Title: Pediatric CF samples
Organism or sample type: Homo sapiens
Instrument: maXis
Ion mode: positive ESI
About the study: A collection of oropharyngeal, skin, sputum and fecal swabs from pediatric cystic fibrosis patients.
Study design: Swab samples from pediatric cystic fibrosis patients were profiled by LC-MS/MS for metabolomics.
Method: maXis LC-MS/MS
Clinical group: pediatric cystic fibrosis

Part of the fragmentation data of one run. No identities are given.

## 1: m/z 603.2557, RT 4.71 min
MID [5–20 %]: m/z 261.1071 / 366.1380
TOP [> 50 %]: m/z 365.1327

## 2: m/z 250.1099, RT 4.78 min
LOW [≤ 5 %]: m/z 137.0495 / 99.0221 / 196.9819 / 218.1012 / 151.0363 / 180.9699
MID [5–20 %]: m/z 135.0502 / 163.0701 / 117.0362 / 222.0629 / 181.0330 / 241.0708 / 163.0164 / 119.0330 / 203.0524 / 183.0354 / 201.0404 / 119.0818 / 175.0152 / 136.0473 / 223.0573 / 106.0326 / 204.0539 / 105.0748 / 235.0386 / 149.0026 / 118.0349 / 241.0143 / 197.0139 / 236.0460
HIGH [20–50 %]: m/z 221.0623 / 240.0768 / 200.0449
TOP [> 50 %]: m/z 105.0290 / 199.0419 / 239.0746

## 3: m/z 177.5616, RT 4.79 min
LOW [≤ 5 %]: m/z 77.0268
MID [5–20 %]: m/z 149.0085 / 151.0240 / 167.0185 / 169.0347 / 130.9956 / 91.0486 / 121.0974 / 106.0325 / 117.0466 / 97.0237 / 96.9679 / 141.0856 / 117.0847 / 123.0295 / 84.9798 / 133.0182
TOP [> 50 %]: m/z 105.0283

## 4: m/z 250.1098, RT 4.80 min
MID [5–20 %]: m/z 222.0645 / 201.0396 / 117.0363 / 205.0509 / 203.0435 / 106.0343 / 241.0690 / 182.0468 / 148.0130 / 165.0195 / 215.0227 / 163.0718 / 99.0237 / 201.0909 / 193.0844 / 130.9770 / 223.0623 / 247.0501 / 135.0449 / 195.0985 / 164.0741 / 95.0181 / 214.1048 / 214.9173 / 133.0276 / 161.0674 / 81.0046 / 138.1302 / 176.0897 / 230.0492
HIGH [20–50 %]: m/z 221.0629 / 200.0428 / 240.0740
TOP [> 50 %]: m/z 199.0429 / 105.0277 / 239.0747

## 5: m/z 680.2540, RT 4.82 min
MID [5–20 %]: m/z 338.1057 / 367.1375
HIGH [20–50 %]: m/z 366.1339
TOP [> 50 %]: m/z 365.1331 / 337.1023

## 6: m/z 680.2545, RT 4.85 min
MID [5–20 %]: m/z 338.1066 / 367.1400 / 445.2276
HIGH [20–50 %]: m/z 366.1383
TOP [> 50 %]: m/z 365.1341 / 337.0998

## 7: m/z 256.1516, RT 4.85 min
LOW [≤ 5 %]: m/z 178.9966
MID [5–20 %]: m/z 215.0192 / 197.0086 / 163.0716 / 160.9841 / 106.0327
TOP [> 50 %]: m/z 105.0291

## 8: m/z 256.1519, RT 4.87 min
MID [5–20 %]: m/z 197.0085 / 77.0344 / 178.9994 / 160.9884 / 163.0699 / 202.0134 / 106.0330
HIGH [20–50 %]: m/z 215.0197
TOP [> 50 %]: m/z 105.0288

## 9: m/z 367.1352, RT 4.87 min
MID [5–20 %]: m/z 367.1348 / 175.0768 / 241.0753 / 135.0470 / 281.1028 / 200.0461 / 151.0440 / 131.0179 / 203.0537 / 173.0637 / 307.1026 / 219.0463 / 233.1223 / 189.0869 / 193.0941 / 99.0219 / 118.0922 / 167.0153 / 337.1542 / 217.0238 / 164.0767 / 365.1295 / 245.1140
HIGH [20–50 %]: m/z 163.0720 / 261.0963 / 280.1051 / 303.0701 / 237.0615 / 250.1085 / 181.0320 / 240.0785
TOP [> 50 %]: m/z 279.1046 / 239.0753 / 105.0301 / 199.0474 / 221.0627

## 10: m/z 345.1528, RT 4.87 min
LOW [≤ 5 %]: m/z 83.0429 / 123.0772 / 232.9153 / 91.0467 / 149.1239 / 190.9830 / 119.0781 / 137.0215 / 173.0431 / 165.0715 / 201.0147
MID [5–20 %]: m/z 106.0327 / 101.0556 / 137.0553 / 129.0683 / 127.0758 / 156.0742 / 174.0825 / 113.0550 / 129.0532 / 89.0168 / 164.0710 / 131.0828
HIGH [20–50 %]: m/z 173.0793 / 111.0402 / 163.0724 / 217.1040
TOP [> 50 %]: m/z 105.0292 / 155.0659

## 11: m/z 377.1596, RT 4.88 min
LOW [≤ 5 %]: m/z 255.0512 / 191.0603
MID [5–20 %]: m/z 277.0743 / 197.0102 / 178.9972 / 206.0824 / 160.9881 / 209.0632 / 296.0871 / 145.0666 / 314.0953 / 136.0608 / 289.1255
HIGH [20–50 %]: m/z 295.0828 / 215.0200 / 313.0936 / 197.0798 / 105.0294
TOP [> 50 %]: m/z 258.0990

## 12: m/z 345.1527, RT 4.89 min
LOW [≤ 5 %]: m/z 217.0287
MID [5–20 %]: m/z 127.0727 / 215.0195 / 99.0374 / 106.0328 / 160.9886 / 178.9953 / 105.0602 / 77.0324 / 113.0525 / 173.0449 / 174.0816 / 113.0851 / 129.0476 / 345.1549 / 199.0454 / 297.1904 / 73.0405 / 229.0428 / 130.0520 / 135.0778 / 180.0050 / 156.0638 / 307.1267 / 115.0607 / 121.0243 / 147.1107 / 163.9845 / 164.9838 / 238.0988
HIGH [20–50 %]: m/z 111.0407 / 217.1056 / 163.0724
TOP [> 50 %]: m/z 105.0283 / 155.0661 / 173.0770
